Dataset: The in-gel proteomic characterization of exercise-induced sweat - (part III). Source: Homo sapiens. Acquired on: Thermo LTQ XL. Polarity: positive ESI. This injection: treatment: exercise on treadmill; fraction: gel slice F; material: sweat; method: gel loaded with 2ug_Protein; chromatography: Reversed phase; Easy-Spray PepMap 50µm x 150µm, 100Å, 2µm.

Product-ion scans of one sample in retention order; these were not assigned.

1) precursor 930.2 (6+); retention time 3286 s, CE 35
m/z,INTENSITY
1205.1,0.435
1164.2,0.468
1097.9,0.643
1007.3,0.663
964.3,0.797
917.6,0.435
911.7,1.000
895.6,0.476
821.9,0.489
775.6,0.605

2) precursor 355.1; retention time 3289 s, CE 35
m/z,INTENSITY
339.2,0.037
337.1,0.039
336.3,0.021
285.1,0.130
284.5,0.025
269.0,0.022
267.1,1.000

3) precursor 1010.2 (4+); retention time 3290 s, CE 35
m/z,INTENSITY
1492.6,0.624
1491.5,0.633
1483.1,0.281
1364.8,0.286
1298.3,1.000
1216.3,0.380
1095.2,0.312
968.2,0.302
943.5,0.539
872.8,0.331

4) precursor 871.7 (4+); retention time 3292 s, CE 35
m/z,INTENSITY
1199.3,0.576
1198.5,1.000
1149.1,0.480
1087.6,0.530
903.8,0.218
853.7,0.605
799.2,0.422
757.1,0.256
545.0,0.364
544.3,0.283

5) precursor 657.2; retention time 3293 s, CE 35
m/z,INTENSITY
639.2,0.804
638.5,0.666
637.0,0.423
629.2,0.247
597.9,0.455
543.2,0.308
542.2,0.286
366.2,1.000
274.1,0.255
204.1,0.247

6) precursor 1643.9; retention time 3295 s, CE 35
m/z,INTENSITY
1507.9,0.944
743.9,1.000

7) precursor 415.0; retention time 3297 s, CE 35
m/z,INTENSITY
399.2,0.041
397.2,0.110
396.3,0.107
395.3,0.024
373.3,0.022
356.2,0.022
344.8,0.082
327.1,1.000
326.5,0.079

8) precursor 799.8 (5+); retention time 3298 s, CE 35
m/z,INTENSITY
926.8,0.684
857.6,0.528
782.0,0.632
781.4,1.000
780.7,0.604
766.6,0.532
763.2,0.453
749.3,0.439
685.0,0.668
662.3,0.561

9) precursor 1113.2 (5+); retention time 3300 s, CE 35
m/z,INTENSITY
1392.0,0.724
1368.9,0.580
1225.1,0.818
1216.3,0.703
1201.6,0.815
1196.8,0.767
1193.7,1.000
1143.1,0.742
1053.0,0.528
1046.1,0.610

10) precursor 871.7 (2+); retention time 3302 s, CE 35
m/z,INTENSITY
1198.4,1.000
1148.7,0.222
1087.7,0.352
1055.6,0.201
933.2,0.181
853.1,0.361
811.8,0.201
799.2,0.596
757.0,0.329
544.5,0.343

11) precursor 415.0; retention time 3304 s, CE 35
m/z,INTENSITY
399.3,0.054
397.1,0.125
396.3,0.081
379.1,0.035
374.0,0.024
344.8,0.092
327.1,1.000
321.1,0.033
300.9,0.020

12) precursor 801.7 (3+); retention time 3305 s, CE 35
m/z,INTENSITY
1115.0,1.000
1041.7,0.434
968.2,0.774
782.9,0.719
765.1,0.444
741.8,0.578
737.8,0.513
687.1,0.508
597.6,0.399
469.2,0.359

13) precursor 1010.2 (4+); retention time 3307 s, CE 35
m/z,INTENSITY
1491.1,0.393
1463.2,0.704
1398.4,0.344
1298.6,0.918
1297.8,0.349
1264.8,0.669
967.9,0.457
943.5,1.000
925.4,0.797
872.5,0.479

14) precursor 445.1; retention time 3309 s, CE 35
m/z,INTENSITY
429.1,1.000
426.8,0.215
408.9,0.029
403.8,0.041
402.2,0.031
401.0,0.033
385.9,0.067
357.1,0.028
351.3,0.050
341.1,0.171

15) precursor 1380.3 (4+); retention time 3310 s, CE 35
m/z,INTENSITY
1777.6,0.880
1681.1,0.475
1620.4,0.258
1541.4,0.330
1539.2,0.213
1400.0,1.000
1362.4,0.245
1341.4,0.278
1123.9,0.326
679.5,0.218

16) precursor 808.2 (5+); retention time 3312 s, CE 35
m/z,INTENSITY
980.8,0.399
967.9,1.000
947.8,0.958
939.6,0.937
935.3,0.602
925.5,0.216
918.7,0.287
790.2,0.594
774.7,0.276
693.9,0.223

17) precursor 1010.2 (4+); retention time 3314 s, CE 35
m/z,INTENSITY
1492.4,0.426
1491.5,0.831
1428.0,0.482
1298.5,0.465
1297.8,0.564
1129.2,0.450
1102.4,0.421
967.7,0.419
943.7,1.000
872.6,0.511

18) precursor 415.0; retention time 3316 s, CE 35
m/z,INTENSITY
399.1,0.042
398.4,0.023
397.1,0.144
396.4,0.051
374.0,0.025
371.2,0.025
344.9,0.088
344.2,0.039
327.0,1.000
279.2,0.024

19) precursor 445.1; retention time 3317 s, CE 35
m/z,INTENSITY
429.1,1.000
428.4,0.060
427.1,0.289
426.3,0.096
408.9,0.041
389.0,0.045
386.0,0.067
358.7,0.052
351.0,0.072
341.1,0.281

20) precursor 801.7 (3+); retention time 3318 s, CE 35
m/z,INTENSITY
1115.8,0.538
1115.1,1.000
1041.8,0.318
968.1,0.642
904.2,0.583
783.2,0.383
743.1,0.234
724.0,0.315
597.4,0.240
469.2,0.246

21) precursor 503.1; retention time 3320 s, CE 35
m/z,INTENSITY
485.1,0.308
484.3,0.128
483.0,0.050
443.3,0.047
415.0,0.273
389.2,0.055
341.1,0.136
298.4,0.043
281.1,1.000
221.1,0.080

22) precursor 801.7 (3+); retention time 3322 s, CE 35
m/z,INTENSITY
1115.8,0.586
1115.0,1.000
1041.9,0.301
968.7,0.403
968.0,0.366
959.5,0.266
939.5,0.219
783.9,0.214
723.9,0.269
469.3,0.243

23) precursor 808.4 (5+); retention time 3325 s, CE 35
m/z,INTENSITY
967.9,1.000
948.3,0.544
947.7,0.365
941.6,0.343
939.5,0.742
920.8,0.576
790.3,0.628
789.4,0.495
748.8,0.578
694.2,0.371

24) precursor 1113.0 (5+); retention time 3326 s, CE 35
m/z,INTENSITY
1225.7,0.419
1225.0,1.000
1221.5,0.411
1202.5,0.571
1201.5,0.465
1171.2,0.772
1094.5,0.485
1077.3,0.485
1053.2,0.489
758.4,0.424

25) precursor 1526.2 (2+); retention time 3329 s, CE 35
m/z,INTENSITY
1967.9,0.215
1924.5,0.189
1885.6,0.303
1653.8,1.000
1639.9,0.419
1493.4,0.286
1412.7,0.632
1297.8,0.442
1166.7,0.630
996.6,0.660

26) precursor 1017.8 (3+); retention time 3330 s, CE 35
m/z,INTENSITY
1439.4,1.000
1430.3,0.365
1267.0,0.561
1193.2,0.641
1166.6,0.382
1084.6,0.333
996.6,0.735
984.6,0.351
895.7,0.384
667.4,0.421

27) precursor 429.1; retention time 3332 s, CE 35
m/z,INTENSITY
411.1,0.069
410.4,0.043
358.7,0.091
357.9,0.022
341.0,1.000
334.2,0.029
319.0,0.066

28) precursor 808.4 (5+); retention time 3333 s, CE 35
m/z,INTENSITY
980.8,0.416
968.3,0.416
967.5,0.540
947.8,1.000
939.7,0.963
935.2,0.331
918.7,0.528
790.0,0.401
774.3,0.406
748.8,0.312

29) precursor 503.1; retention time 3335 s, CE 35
m/z,INTENSITY
485.0,0.207
484.0,0.058
444.2,0.040
443.5,0.077
415.0,0.182
409.0,0.047
341.2,0.103
298.7,0.084
281.0,1.000
221.2,0.085

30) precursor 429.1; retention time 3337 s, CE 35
m/z,INTENSITY
411.0,0.087
410.1,0.023
370.2,0.026
369.3,0.032
358.6,0.095
357.2,0.021
341.0,1.000
319.0,0.045

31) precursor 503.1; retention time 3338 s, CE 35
m/z,INTENSITY
485.2,0.205
484.3,0.084
456.9,0.059
443.6,0.079
415.1,0.248
409.1,0.044
341.0,0.101
298.8,0.071
281.1,1.000
221.2,0.089

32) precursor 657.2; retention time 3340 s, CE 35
m/z,INTENSITY
639.1,0.730
638.4,0.407
637.1,0.270
621.1,0.280
598.1,0.434
582.8,0.183
543.2,0.277
521.0,0.217
366.2,1.000
274.1,0.223

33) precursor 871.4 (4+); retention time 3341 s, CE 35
m/z,INTENSITY
1198.8,0.321
1198.1,1.000
1148.7,0.419
853.0,0.983
835.5,0.272
812.1,0.252
799.6,0.350
766.2,0.435
757.1,0.364
544.4,0.485

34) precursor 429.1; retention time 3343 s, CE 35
m/z,INTENSITY
411.1,0.089
358.7,0.071
358.1,0.034
341.1,1.000
319.0,0.067

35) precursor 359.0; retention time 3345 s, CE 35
m/z,INTENSITY
343.2,0.060
341.0,1.000
339.3,0.050
327.0,0.089
317.9,0.056
315.0,0.042
271.1,0.088
270.1,0.140
269.1,0.160
268.4,0.047

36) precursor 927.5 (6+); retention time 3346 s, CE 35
m/z,INTENSITY
1296.8,0.775
1201.3,0.763
1176.3,0.566
972.8,0.597
964.3,0.633
909.1,1.000
903.9,0.588
882.1,0.786
858.7,0.758
780.3,0.726

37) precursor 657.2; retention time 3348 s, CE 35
m/z,INTENSITY
640.0,0.291
639.1,0.751
638.3,0.512
637.2,0.368
621.1,0.324
598.0,0.467
543.1,0.332
366.2,1.000
274.1,0.304
204.0,0.390

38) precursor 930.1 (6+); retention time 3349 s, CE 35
m/z,INTENSITY
1205.5,0.596
1201.1,0.461
1144.2,0.414
1138.5,0.667
912.7,0.729
911.6,1.000
906.8,0.678
903.8,0.973
903.1,0.691
758.8,0.448

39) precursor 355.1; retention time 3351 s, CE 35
m/z,INTENSITY
339.2,0.039
337.1,0.044
336.2,0.026
284.9,0.172
267.0,1.000

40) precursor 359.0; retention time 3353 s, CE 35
m/z,INTENSITY
341.0,1.000
340.4,0.141
327.0,0.078
318.0,0.049
315.1,0.057
288.1,0.061
271.1,0.061
270.0,0.182
268.9,0.162
267.8,0.068

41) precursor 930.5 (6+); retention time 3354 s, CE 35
m/z,INTENSITY
1205.6,0.786
1201.1,0.694
1133.3,0.792
1110.9,0.810
999.0,0.598
912.3,0.754
911.4,0.884
903.9,1.000
882.3,0.601
756.7,0.667

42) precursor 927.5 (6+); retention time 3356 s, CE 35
m/z,INTENSITY
1297.0,0.658
1201.3,0.971
1179.0,0.570
1129.7,0.708
968.2,0.628
909.9,0.618
904.2,1.000
900.3,0.954
896.7,0.518
882.9,0.709

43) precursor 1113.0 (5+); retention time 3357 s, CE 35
m/z,INTENSITY
1438.2,0.621
1266.7,0.545
1224.9,0.962
1206.7,0.765
1201.7,0.742
1172.0,0.532
1053.0,0.550
959.2,1.000
953.4,0.599
932.7,0.717

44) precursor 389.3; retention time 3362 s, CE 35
m/z,INTENSITY
389.1,0.045
372.1,0.052
371.1,1.000
353.2,0.731
348.0,0.134
335.3,0.238
317.2,0.084
295.0,0.099
275.2,0.044
271.1,0.115

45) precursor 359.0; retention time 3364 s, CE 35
m/z,INTENSITY
341.0,1.000
340.2,0.134
339.1,0.042
327.0,0.064
318.1,0.054
287.0,0.039
271.1,0.089
270.0,0.205
269.0,0.172
268.1,0.058

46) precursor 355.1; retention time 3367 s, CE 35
m/z,INTENSITY
339.2,0.044
337.1,0.042
336.1,0.039
284.8,0.164
267.0,1.000

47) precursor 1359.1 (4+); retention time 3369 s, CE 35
m/z,INTENSITY
1868.0,0.574
1845.4,0.493
1828.8,1.000
1542.3,0.881
1443.1,0.526
1340.7,0.506
1284.5,0.615
1274.1,0.940
1095.8,0.528
1047.3,0.535

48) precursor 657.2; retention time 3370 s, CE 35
m/z,INTENSITY
639.9,0.106
638.9,0.384
638.3,0.124
597.8,0.219
543.0,0.114
366.3,1.000
365.7,0.180
292.1,0.176
274.1,0.220
204.1,0.331

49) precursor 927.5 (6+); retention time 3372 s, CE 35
m/z,INTENSITY
1238.8,0.552
1202.1,0.450
1201.2,0.774
1144.6,0.774
1031.0,0.633
972.8,0.574
968.3,1.000
913.1,0.747
909.4,0.473
780.1,0.522

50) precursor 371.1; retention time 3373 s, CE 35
m/z,INTENSITY
355.0,1.000
353.2,0.421
352.5,0.128
335.1,0.073
330.1,0.052
283.2,0.047
282.1,0.040
240.5,0.038
146.9,0.038
129.0,0.046

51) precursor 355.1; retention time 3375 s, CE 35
m/z,INTENSITY
339.2,0.035
337.0,0.050
336.2,0.026
284.9,0.146
267.0,1.000

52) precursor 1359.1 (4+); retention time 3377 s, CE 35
m/z,INTENSITY
1977.9,0.361
1736.2,0.279
1569.7,0.192
1428.8,1.000
1341.4,0.473
1336.2,0.842
1310.8,0.208
1290.0,0.192
1201.6,0.522
1196.9,0.198

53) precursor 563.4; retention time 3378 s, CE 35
m/z,INTENSITY
545.2,1.000
544.5,0.186
527.2,0.149
505.7,0.353
503.7,0.321
487.5,0.143
475.1,0.277
449.1,0.428
429.3,0.258
389.1,0.168

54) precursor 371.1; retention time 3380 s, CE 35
m/z,INTENSITY
355.0,1.000
353.2,0.371
352.6,0.141
335.1,0.093
329.6,0.041
283.2,0.043
282.1,0.054
258.9,0.064
146.8,0.053
129.1,0.077

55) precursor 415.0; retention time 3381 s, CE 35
m/z,INTENSITY
399.2,0.043
397.1,0.173
396.1,0.076
369.0,0.034
355.0,0.024
344.9,0.105
344.0,0.026
327.1,1.000
326.5,0.061
321.0,0.025

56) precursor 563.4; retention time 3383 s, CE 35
m/z,INTENSITY
545.3,1.000
544.3,0.200
527.2,0.163
505.6,0.297
504.0,0.316
487.4,0.301
475.1,0.344
429.4,0.264
371.4,0.200
331.3,0.209

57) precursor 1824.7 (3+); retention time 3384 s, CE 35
m/z,INTENSITY
1874.0,0.158
1795.1,1.000
1753.5,0.716
1651.9,0.603
1632.3,0.659
1631.4,0.236
1622.3,0.342
1534.6,0.350
1489.4,0.688
1246.9,0.299

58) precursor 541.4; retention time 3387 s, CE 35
m/z,INTENSITY
524.1,0.328
523.1,1.000
522.3,0.240
505.0,0.251
481.9,0.433
356.3,0.413
348.9,0.287
290.9,0.424
233.0,0.590
175.0,0.268

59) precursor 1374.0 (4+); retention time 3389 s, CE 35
m/z,INTENSITY
1542.1,0.329
1533.9,0.392
1516.9,0.809
1456.5,0.514
1420.3,0.700
1419.5,0.369
1302.2,1.000
1229.9,0.458
1229.3,0.466
1156.6,0.405

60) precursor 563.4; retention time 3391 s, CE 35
m/z,INTENSITY
545.1,1.000
505.3,0.503
504.1,0.245
487.4,0.456
475.0,0.276
448.8,0.188
429.4,0.380
389.4,0.288
371.4,0.298
331.3,0.267

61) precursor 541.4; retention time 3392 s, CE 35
m/z,INTENSITY
523.9,0.267
523.0,1.000
494.9,0.317
483.0,0.242
427.1,0.283
356.4,0.210
349.0,0.368
290.6,0.544
233.1,0.981
175.0,0.768

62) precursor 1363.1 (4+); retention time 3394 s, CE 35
m/z,INTENSITY
1940.6,0.568
1867.6,0.610
1681.9,0.382
1547.0,0.527
1544.4,0.616
1522.8,0.360
1458.7,0.540
1453.6,1.000
1341.1,0.276
1063.0,0.353

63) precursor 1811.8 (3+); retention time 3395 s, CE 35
m/z,INTENSITY
1980.3,0.331
1792.7,1.000

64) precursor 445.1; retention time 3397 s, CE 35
m/z,INTENSITY
445.0,0.047
429.1,1.000
427.1,0.257
426.1,0.032
425.0,0.033
407.0,0.042
400.9,0.032
385.9,0.060
351.1,0.052
341.1,0.214

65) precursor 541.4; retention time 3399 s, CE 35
m/z,INTENSITY
522.9,1.000
521.2,0.231
505.2,0.183
482.1,0.351
427.1,0.225
348.8,0.296
291.2,0.343
290.6,0.269
233.0,0.828
175.1,0.470

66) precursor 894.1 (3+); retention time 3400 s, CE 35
m/z,INTENSITY
1253.6,0.164
1180.1,0.343
1106.7,1.000
1050.2,0.133
930.7,0.131
924.6,0.093
876.1,0.313
859.5,0.153
819.4,0.120
469.3,0.415

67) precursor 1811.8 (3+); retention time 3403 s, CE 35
m/z,INTENSITY
1792.9,1.000

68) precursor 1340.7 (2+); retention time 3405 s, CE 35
m/z,INTENSITY
1756.7,0.300
1751.9,0.160
1643.1,0.152
1641.8,1.000
1637.9,0.249
1503.1,0.137
1490.9,0.431
930.1,0.258
811.3,0.125
646.5,0.143

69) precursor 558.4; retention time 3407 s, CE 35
m/z,INTENSITY
541.2,1.000
539.8,0.136
522.0,0.025
499.0,0.070
444.0,0.026
348.7,0.033
291.2,0.044
290.5,0.035
232.9,0.072
175.0,0.040

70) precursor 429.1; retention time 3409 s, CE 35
m/z,INTENSITY
410.9,0.079
410.0,0.022
358.8,0.056
358.0,0.062
341.0,1.000
334.8,0.025
318.9,0.062
209.0,0.021

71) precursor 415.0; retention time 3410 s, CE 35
m/z,INTENSITY
399.3,0.024
397.1,0.121
396.3,0.069
373.9,0.033
344.7,0.082
326.9,1.000
321.1,0.022

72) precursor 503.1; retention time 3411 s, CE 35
m/z,INTENSITY
485.2,0.247
484.4,0.100
444.2,0.049
415.0,0.237
409.1,0.064
389.1,0.057
341.0,0.110
298.9,0.127
281.0,1.000
221.1,0.078

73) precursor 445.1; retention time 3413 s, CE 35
m/z,INTENSITY
429.0,1.000
427.1,0.206
426.5,0.076
416.2,0.029
404.0,0.048
399.3,0.038
386.0,0.051
352.2,0.029
351.1,0.047
341.1,0.162

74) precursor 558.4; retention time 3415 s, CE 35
m/z,INTENSITY
541.4,1.000
540.7,0.200
539.9,0.101
498.9,0.043
465.1,0.032
464.1,0.032
348.8,0.069
290.9,0.084
233.0,0.089
175.0,0.063

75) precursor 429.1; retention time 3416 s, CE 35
m/z,INTENSITY
410.9,0.059
410.1,0.028
358.6,0.126
341.1,1.000
318.9,0.043

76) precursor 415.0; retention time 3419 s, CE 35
m/z,INTENSITY
399.0,0.036
397.1,0.131
396.3,0.068
344.8,0.068
327.0,1.000
321.1,0.022
301.0,0.043

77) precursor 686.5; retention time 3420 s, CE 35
m/z,INTENSITY
668.5,1.000
667.9,0.068
627.1,0.031
572.1,0.023
511.2,0.051
483.3,0.021

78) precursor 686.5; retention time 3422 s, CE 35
m/z,INTENSITY
668.4,1.000
650.2,0.028
626.8,0.042
571.8,0.037
511.1,0.074

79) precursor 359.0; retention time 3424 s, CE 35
m/z,INTENSITY
341.1,1.000
327.1,0.078
322.4,0.037
317.8,0.084
314.9,0.048
271.1,0.069
270.1,0.169
269.1,0.115
268.2,0.067
264.9,0.037

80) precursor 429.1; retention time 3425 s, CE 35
m/z,INTENSITY
411.0,0.091
358.7,0.083
358.0,0.030
341.0,1.000
318.9,0.049

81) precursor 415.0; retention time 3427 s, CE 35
m/z,INTENSITY
399.1,0.037
397.1,0.102
396.3,0.062
386.4,0.021
373.8,0.022
344.9,0.091
344.0,0.031
327.0,1.000
321.2,0.024
301.0,0.044

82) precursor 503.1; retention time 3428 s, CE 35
m/z,INTENSITY
485.4,0.131
484.7,0.154
467.1,0.040
462.0,0.048
415.2,0.268
409.1,0.071
341.1,0.110
298.9,0.064
281.0,1.000
221.0,0.072

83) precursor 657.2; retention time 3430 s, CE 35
m/z,INTENSITY
639.5,0.086
638.8,0.260
597.9,0.135
563.0,0.054
543.3,0.105
521.1,0.061
366.2,1.000
292.1,0.147
274.2,0.292
204.1,0.298

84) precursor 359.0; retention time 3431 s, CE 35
m/z,INTENSITY
341.0,1.000
340.4,0.169
327.1,0.078
323.2,0.063
318.0,0.057
271.0,0.076
270.0,0.251
269.2,0.186
268.1,0.062
265.1,0.064

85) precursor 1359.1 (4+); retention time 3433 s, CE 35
m/z,INTENSITY
1969.7,0.376
1840.0,0.558
1390.9,0.736
1387.1,0.922
1335.6,0.327
1326.9,0.746
1314.1,0.540
1283.4,1.000
1204.5,0.514
1002.0,0.337

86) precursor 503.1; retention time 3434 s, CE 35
m/z,INTENSITY
485.2,0.278
484.3,0.049
467.2,0.037
462.0,0.047
415.1,0.265
389.0,0.053
340.9,0.134
298.8,0.075
281.1,1.000
221.1,0.079

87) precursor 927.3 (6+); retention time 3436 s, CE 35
m/z,INTENSITY
1296.5,0.266
1201.5,1.000
1197.1,0.319
1192.1,0.215
1175.2,0.203
957.9,0.461
907.2,0.203
904.2,0.221
853.8,0.330
813.0,0.228

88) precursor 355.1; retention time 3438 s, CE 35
m/z,INTENSITY
339.2,0.044
337.1,0.032
285.0,0.155
267.0,1.000

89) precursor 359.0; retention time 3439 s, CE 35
m/z,INTENSITY
343.1,0.073
341.0,1.000
340.3,0.137
327.1,0.084
322.9,0.054
271.0,0.098
270.0,0.247
269.0,0.079
268.0,0.111
265.0,0.052

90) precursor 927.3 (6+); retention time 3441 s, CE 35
m/z,INTENSITY
1201.3,1.000
1144.5,0.797
1129.6,0.665
1065.6,0.443
1050.3,0.478
1017.5,0.583
1001.1,0.564
903.9,0.805
900.5,0.660
758.6,0.651

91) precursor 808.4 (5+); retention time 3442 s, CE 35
m/z,INTENSITY
980.9,0.593
969.0,0.184
967.7,0.695
963.4,0.195
947.9,1.000
941.8,0.218
939.7,0.784
918.8,0.188
774.7,0.289
771.1,0.263

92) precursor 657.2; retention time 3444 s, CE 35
m/z,INTENSITY
639.7,0.316
638.9,0.776
620.9,0.216
597.8,0.296
543.4,0.214
542.8,0.304
521.1,0.385
366.2,1.000
274.3,0.251
204.1,0.468

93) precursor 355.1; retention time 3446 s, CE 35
m/z,INTENSITY
339.1,0.035
337.2,0.025
284.9,0.125
267.0,1.000

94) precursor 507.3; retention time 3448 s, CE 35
m/z,INTENSITY
490.0,0.172
489.1,0.822
488.4,0.207
487.0,0.250
471.3,0.152
466.0,0.161
451.2,1.000
450.2,0.476
393.0,0.165
255.2,0.775

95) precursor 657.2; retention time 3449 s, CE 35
m/z,INTENSITY
648.6,0.381
639.1,0.958
638.2,0.397
621.0,0.323
598.0,0.333
596.9,0.311
542.9,0.603
366.3,1.000
274.0,0.375
204.1,0.481

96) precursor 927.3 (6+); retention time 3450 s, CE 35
m/z,INTENSITY
1201.4,0.840
1179.6,0.556
1158.0,0.803
1138.2,0.601
1110.9,1.000
957.5,0.596
910.9,0.601
900.4,0.530
881.9,0.524
780.2,0.502

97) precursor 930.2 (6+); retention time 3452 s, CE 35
m/z,INTENSITY
1205.5,0.845
1200.9,0.649
1161.9,0.607
1138.6,0.540
1133.5,0.445
972.9,0.492
960.9,1.000
907.0,0.417
882.2,0.507
758.5,0.716

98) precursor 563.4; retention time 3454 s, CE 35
m/z,INTENSITY
545.0,1.000
505.4,0.813
503.9,0.375
487.3,0.450
475.0,0.419
429.4,0.439
401.1,0.280
389.4,0.323
387.3,0.260
331.3,0.354

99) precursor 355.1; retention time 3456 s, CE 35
m/z,INTENSITY
339.1,0.040
337.1,0.037
284.9,0.131
267.0,1.000

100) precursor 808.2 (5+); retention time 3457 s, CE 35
m/z,INTENSITY
980.9,0.504
967.8,0.846
963.4,0.318
947.9,1.000
939.6,0.882
935.3,0.436
919.2,0.267
918.6,0.242
774.4,0.222
599.6,0.222

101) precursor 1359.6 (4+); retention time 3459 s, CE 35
m/z,INTENSITY
1824.3,1.000
1650.1,0.353
1628.8,0.948
1400.0,0.554
1330.0,0.402
1322.7,0.499
1287.0,0.578
1101.0,0.471
988.1,0.676
791.8,0.526

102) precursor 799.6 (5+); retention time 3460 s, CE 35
m/z,INTENSITY
992.4,0.533
931.2,1.000
900.8,0.621
850.3,0.551
827.6,0.569
788.7,0.500
781.1,0.554
766.4,0.471
705.8,0.788
671.0,0.390

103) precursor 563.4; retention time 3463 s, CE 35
m/z,INTENSITY
546.2,0.236
545.2,1.000
544.4,0.258
505.4,0.825
488.5,0.300
487.5,0.471
475.1,0.340
448.5,0.253
429.3,0.451
331.2,0.392

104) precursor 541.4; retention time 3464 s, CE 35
m/z,INTENSITY
523.1,1.000
505.3,0.202
497.1,0.262
483.1,0.256
407.1,0.305
356.3,0.219
291.1,0.431
233.2,0.617
232.6,0.355
175.1,0.452

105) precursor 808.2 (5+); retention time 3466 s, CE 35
m/z,INTENSITY
980.9,0.472
967.9,1.000
948.4,0.188
947.7,0.497
939.7,0.769
935.2,0.259
918.9,0.258
851.3,0.264
774.5,0.353
599.7,0.164

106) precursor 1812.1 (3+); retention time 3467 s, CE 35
m/z,INTENSITY
1980.2,1.000
1752.2,0.121
1716.3,0.142
1637.9,0.317
1619.6,0.278
1237.1,0.178
679.5,0.041

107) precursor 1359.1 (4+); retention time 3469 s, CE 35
m/z,INTENSITY
1663.6,1.000
1613.4,0.488
1553.0,0.759
1532.3,0.535
1448.0,0.697
1319.9,0.599
1315.5,0.453
1291.0,0.439
882.4,0.721
504.4,0.353

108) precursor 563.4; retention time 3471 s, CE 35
m/z,INTENSITY
546.3,0.221
545.5,0.273
544.7,0.274
505.4,1.000
487.4,0.428
474.9,0.202
430.4,0.151
429.4,0.349
371.3,0.170
273.3,0.208

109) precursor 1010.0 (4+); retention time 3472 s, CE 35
m/z,INTENSITY
1548.4,0.292
1492.1,0.793
1491.4,0.564
1363.6,0.532
1298.7,0.431
1265.1,0.319
1179.1,0.355
943.6,1.000
872.6,0.584
759.4,0.276

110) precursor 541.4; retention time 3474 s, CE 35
m/z,INTENSITY
523.2,1.000
522.5,0.245
505.3,0.251
499.9,0.189
427.2,0.219
356.3,0.362
349.0,0.312
291.0,0.489
233.2,0.651
175.0,0.525

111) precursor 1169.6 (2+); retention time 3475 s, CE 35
m/z,INTENSITY
1743.3,0.402
1381.1,0.422
1196.5,1.000
1151.1,0.749
1146.5,0.866
1139.1,0.400
1105.8,0.485
1007.2,0.507
969.2,0.419
912.6,0.685

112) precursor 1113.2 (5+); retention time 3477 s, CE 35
m/z,INTENSITY
1438.1,0.721
1291.8,0.664
1260.1,0.846
1224.7,0.723
1202.0,0.668
1196.8,0.924
1143.5,0.644
1097.0,0.819
1053.1,0.702
959.5,1.000

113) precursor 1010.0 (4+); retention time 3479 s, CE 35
m/z,INTENSITY
1492.4,0.429
1491.6,1.000
1363.5,0.445
1298.1,0.750
1252.2,0.360
1113.7,0.354
944.6,0.384
943.5,0.890
872.6,0.481
759.4,0.343

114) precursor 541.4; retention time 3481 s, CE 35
m/z,INTENSITY
526.2,0.551
523.4,0.792
522.7,0.786
505.2,0.362
356.3,0.711
354.3,0.483
349.1,0.411
291.0,0.627
233.0,1.000
175.0,0.703

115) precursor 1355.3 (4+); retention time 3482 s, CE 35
m/z,INTENSITY
1685.9,0.710
1617.7,0.361
1584.4,0.396
1337.2,1.000
1318.2,0.952
1314.5,0.699
1313.8,0.473
1297.8,0.446
1196.3,0.818
1056.6,0.380

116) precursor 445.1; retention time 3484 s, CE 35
m/z,INTENSITY
429.1,1.000
427.3,0.612
426.3,0.291
416.8,0.043
409.9,0.040
409.1,0.104
399.2,0.063
388.6,0.071
340.9,0.263
276.1,0.090

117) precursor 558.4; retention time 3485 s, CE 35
m/z,INTENSITY
541.3,1.000
540.5,0.219
539.5,0.068
515.1,0.033
502.3,0.066
348.8,0.080
291.1,0.031
290.5,0.047
233.0,0.042
232.4,0.032

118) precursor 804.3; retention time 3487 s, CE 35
m/z,INTENSITY
635.4,0.332
634.3,1.000
633.3,0.202
632.5,0.107
619.3,0.306
618.3,0.958
605.3,0.250
604.3,0.815
539.4,0.069
538.4,0.158
